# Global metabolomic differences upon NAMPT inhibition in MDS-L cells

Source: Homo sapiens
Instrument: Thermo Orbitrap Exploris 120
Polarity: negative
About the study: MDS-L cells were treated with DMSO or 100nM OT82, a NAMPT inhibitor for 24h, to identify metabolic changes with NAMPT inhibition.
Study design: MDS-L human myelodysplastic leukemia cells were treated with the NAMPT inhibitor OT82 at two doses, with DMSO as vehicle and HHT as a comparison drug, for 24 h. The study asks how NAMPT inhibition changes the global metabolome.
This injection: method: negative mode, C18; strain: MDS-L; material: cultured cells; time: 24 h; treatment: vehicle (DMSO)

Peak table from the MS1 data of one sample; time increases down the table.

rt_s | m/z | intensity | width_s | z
225 | 165.056 | 5.9e4 | 3 | -
225 | 227.041 | 5.8e4 | 2 | -
225 | 227.056 | 5.7e4 | 5 | -
225 | 333.119 | 5.6e4 | 2 | -
225 | 245.139 | 5.4e4 | 5 | -
225 | 302.981 | 5.3e4 | 3 | -
225 | 357.155 | 4.8e4 | 1 | -
225 | 69.009 | 4.6e4 | 9 | -
225 | 698.472 | 4.1e4 | 2 | -
225 | 299.099 | 3.7e5 | 4 | -
225 | 94.981 | 3.4e5 | 2 | -
225 | 788.545 | 3.1e5 | 3 | 1
225 | 131.035 | 2.8e5 | 5 | -
225 | 273.098 | 2.6e5 | 3 | -
225 | 185.082 | 2.3e5 | 2 | -
225 | 760.513 | 2.3e5 | 2 | 1
225 | 210.038 | 2.2e5 | 2 | -
225 | 217.072 | 2.2e5 | 2 | -
225 | 885.550 | 2.1e5 | 2 | 1
225 | 137.036 | 1.9e5 | 3 | -
225 | 243.087 | 1.8e5 | 3 | -
225 | 241.108 | 1.8e5 | 3 | -
225 | 227.961 | 1.7e5 | 1 | -
225 | 365.164 | 1.7e5 | 3 | -
225 | 179.035 | 1.6e5 | 3 | -
225 | 140.986 | 1.5e5 | 3 | -
225 | 425.185 | 1.4e5 | 3 | -
225 | 129.019 | 1.4e5 | 4 | -
225 | 215.056 | 1.4e5 | 3 | -
225 | 73.030 | 1.4e5 | 3 | -
225 | 533.352 | 1.3e5 | 3 | 1
225 | 213.150 | 1.3e5 | 2 | -
225 | 863.566 | 1.2e5 | 1 | 1
225 | 127.040 | 1.2e5 | 7 | -
225 | 243.124 | 1.1e5 | 4 | -
225 | 261.098 | 1.1e5 | 3 | -
225 | 834.529 | 1.1e5 | 3 | 1
225 | 301.129 | 1.1e5 | 2 | -
225 | 170.007 | 1.1e5 | 3 | -
225 | 836.545 | 9.9e4 | 2 | 1
225 | 331.140 | 9.6e4 | 3 | -
225 | 199.098 | 9.4e4 | 4 | -
225 | 617.482 | 9.1e4 | 3 | -
225 | 577.433 | 9.0e4 | 1 | -
225 | 579.358 | 8.9e4 | 2 | -
225 | 227.202 | 8.7e4 | 18 | -
225 | 433.335 | 8.5e4 | 1 | -
225 | 136.862 | 8.1e4 | 5 | -
225 | 132.030 | 7.7e4 | 2 | -
225 | 287.150 | 7.2e4 | 4 | -
225 | 114.020 | 7.1e4 | 6 | -
225 | 237.098 | 7.1e4 | 2 | -
225 | 909.550 | 7.0e4 | 2 | -
225 | 225.113 | 7.0e4 | 3 | -
225 | 241.217 | 7.0e4 | 7 | -
225 | 299.044 | 6.8e4 | 12 | -
225 | 345.155 | 6.4e4 | 4 | -
225 | 310.283 | 6.3e4 | 2 | -
225 | 285.098 | 6.2e4 | 4 | -
225 | 299.114 | 5.9e4 | 3 | -
225 | 261.134 | 5.8e4 | 4 | -
225 | 389.182 | 5.8e4 | 2 | -
225 | 850.491 | 5.8e4 | 2 | -
225 | 347.135 | 5.7e4 | 2 | -
225 | 136.991 | 5.7e4 | 2 | -
225 | 357.192 | 5.6e4 | 3 | -
225 | 373.023 | 5.6e4 | 3 | -
225 | 429.213 | 5.5e4 | 6 | -
225 | 859.534 | 5.3e4 | 2 | -
225 | 197.082 | 5.3e4 | 4 | -
225 | 211.098 | 5.2e4 | 3 | -
225 | 352.255 | 5.1e4 | 2 | -
225 | 156.001 | 4.8e4 | 3 | -
225 | 269.249 | 4.8e4 | 3 | -
225 | 211.061 | 4.6e4 | 2 | -
225 | 319.140 | 4.1e4 | 1 | -
226 | 391.315 | 3.6e5 | 4 | -
226 | 417.341 | 3.1e5 | 3 | 1
226 | 121.030 | 2.5e5 | 3 | -
226 | 185.043 | 2.1e5 | 3 | -
226 | 720.498 | 1.9e5 | 3 | 1
226 | 467.287 | 1.9e5 | 3 | 1
226 | 593.373 | 1.8e5 | 4 | 1
226 | 189.077 | 1.7e5 | 3 | -
226 | 138.971 | 1.6e5 | 2 | -
226 | 341.109 | 1.6e5 | 2 | -
226 | 157.087 | 1.4e5 | 6 | -
226 | 240.077 | 1.4e5 | 3 | -
226 | 238.913 | 1.4e5 | 1 | -
226 | 810.529 | 1.3e5 | 2 | -
226 | 516.391 | 1.3e5 | 3 | 1
226 | 401.130 | 1.2e5 | 1 | -
226 | 271.119 | 1.2e5 | 3 | -
226 | 116.035 | 1.1e5 | 2 | -
226 | 257.139 | 1.0e5 | 3 | -
226 | 459.045 | 1.0e5 | 1 | -
226 | 289.129 | 1.0e5 | 3 | -
226 | 329.161 | 9.9e4 | 3 | -
226 | 170.046 | 8.9e4 | 2 | -
226 | 331.013 | 8.7e4 | 2 | -
226 | 281.249 | 8.7e4 | 2 | -
226 | 260.971 | 8.2e4 | 2 | -
226 | 786.529 | 8.0e4 | 2 | -
226 | 143.035 | 7.2e4 | 4 | -
226 | 611.384 | 6.4e4 | 2 | -
226 | 99.045 | 6.2e4 | 5 | -
226 | 317.161 | 6.1e4 | 3 | -
226 | 242.958 | 5.8e4 | 2 | -
226 | 303.145 | 5.8e4 | 3 | -
226 | 315.181 | 5.7e4 | 5 | -
226 | 373.187 | 5.3e4 | 2 | -
226 | 359.171 | 5.3e4 | 4 | -
226 | 275.150 | 5.0e4 | 2 | -
226 | 833.518 | 4.9e4 | 2 | -
226 | 277.129 | 3.5e4 | 4 | -
226 | 766.539 | 3.2e5 | 3 | 1
226 | 169.834 | 2.1e5 | 1 | -
226 | 167.837 | 1.8e5 | 1 | -
226 | 116.972 | 1.6e5 | 4 | -
226 | 155.874 | 1.5e5 | 3 | -
226 | 161.936 | 1.5e5 | 2 | -
226 | 229.108 | 1.4e5 | 3 | -
226 | 449.294 | 1.3e5 | 3 | -
226 | 217.108 | 1.2e5 | 3 | -
226 | 812.545 | 7.8e4 | 3 | -
226 | 377.086 | 7.2e4 | 1 | -
226 | 411.170 | 6.8e4 | 2 | -
226 | 687.578 | 6.7e4 | 2 | -
226 | 171.048 | 5.1e4 | 4 | -
226 | 672.497 | 3.5e4 | 1 | -
226 | 746.513 | 1.2e5 | 3 | -
226 | 762.529 | 8.1e4 | 2 | 1
226 | 714.508 | 7.0e4 | 2 | -
226 | 738.508 | 6.6e4 | 2 | -
226 | 500.278 | 4.9e4 | 3 | -
226 | 779.563 | 4.9e4 | 2 | -
226 | 694.482 | 4.4e4 | 2 | -
226 | 173.082 | 4.0e5 | 2 | -
226 | 792.576 | 3.3e5 | 3 | 1
226 | 748.529 | 2.2e5 | 3 | 1
226 | 764.524 | 1.1e5 | 3 | 1
226 | 461.375 | 6.2e4 | 2 | -
226 | 167.033 | 5.5e4 | 1 | -
226 | 271.155 | 2.9e4 | 2 | -
227 | 187.098 | 4.0e5 | 2 | 1
227 | 818.592 | 3.3e5 | 3 | 1
227 | 464.375 | 1.8e5 | 2 | 1
227 | 75.009 | 1.4e5 | 4 | -
227 | 429.333 | 1.0e5 | 2 | -
227 | 201.113 | 1.0e5 | 5 | -
227 | 838.561 | 9.9e4 | 2 | -
227 | 472.339 | 9.5e4 | 2 | -
227 | 208.935 | 9.4e4 | 2 | -
227 | 816.577 | 7.3e4 | 2 | 1
227 | 844.608 | 7.1e4 | 2 | 1
227 | 840.575 | 7.0e4 | 4 | 1
227 | 776.544 | 6.8e4 | 2 | -
227 | 761.582 | 6.1e4 | 3 | -
227 | 166.927 | 5.9e4 | 1 | -
227 | 871.691 | 5.8e4 | 3 | -
227 | 868.607 | 5.7e4 | 1 | -
227 | 210.931 | 5.2e4 | 2 | -
227 | 157.872 | 4.7e4 | 2 | -
227 | 688.492 | 4.2e4 | 3 | -
227 | 802.597 | 3.6e4 | 2 | -
227 | 790.561 | 1.9e5 | 2 | 1
227 | 171.028 | 1.6e5 | 2 | -
227 | 182.955 | 1.5e5 | 2 | -
227 | 164.929 | 1.5e5 | 2 | -
227 | 287.994 | 1.4e5 | 1 | -
227 | 778.560 | 1.2e5 | 3 | -
227 | 136.967 | 1.2e5 | 2 | -
227 | 138.860 | 1.2e5 | 4 | -
227 | 804.576 | 1.2e5 | 3 | 1
227 | 764.545 | 8.3e4 | 3 | -
227 | 158.911 | 7.0e4 | 1 | -
227 | 733.550 | 6.5e4 | 2 | -
227 | 122.951 | 5.0e4 | 1 | -
227 | 138.965 | 4.9e4 | 1 | -
227 | 100.905 | 4.5e4 | 2 | -
227 | 179.919 | 4.3e4 | 1 | -
227 | 852.613 | 4.2e4 | 2 | -
227 | 482.255 | 3.1e4 | 3 | -
227 | 180.957 | 3.6e5 | 1 | -
227 | 269.889 | 3.2e5 | 1 | -
227 | 149.945 | 3.1e5 | 2 | -
227 | 227.793 | 3.0e5 | 1 | -
227 | 223.020 | 2.8e5 | 2 | -
227 | 271.888 | 2.6e5 | 1 | -
227 | 156.912 | 2.3e5 | 2 | -
227 | 187.839 | 2.2e5 | 1 | -
227 | 174.002 | 2.0e5 | 1 | -
227 | 189.838 | 1.6e5 | 1 | -
227 | 305.023 | 1.5e5 | 2 | -
227 | 188.018 | 1.5e5 | 1 | -
227 | 98.907 | 1.3e5 | 1 | -
227 | 291.007 | 1.2e5 | 2 | -
227 | 209.004 | 9.7e4 | 2 | -
227 | 230.028 | 9.2e4 | 1 | -
227 | 112.923 | 7.5e4 | 1 | -
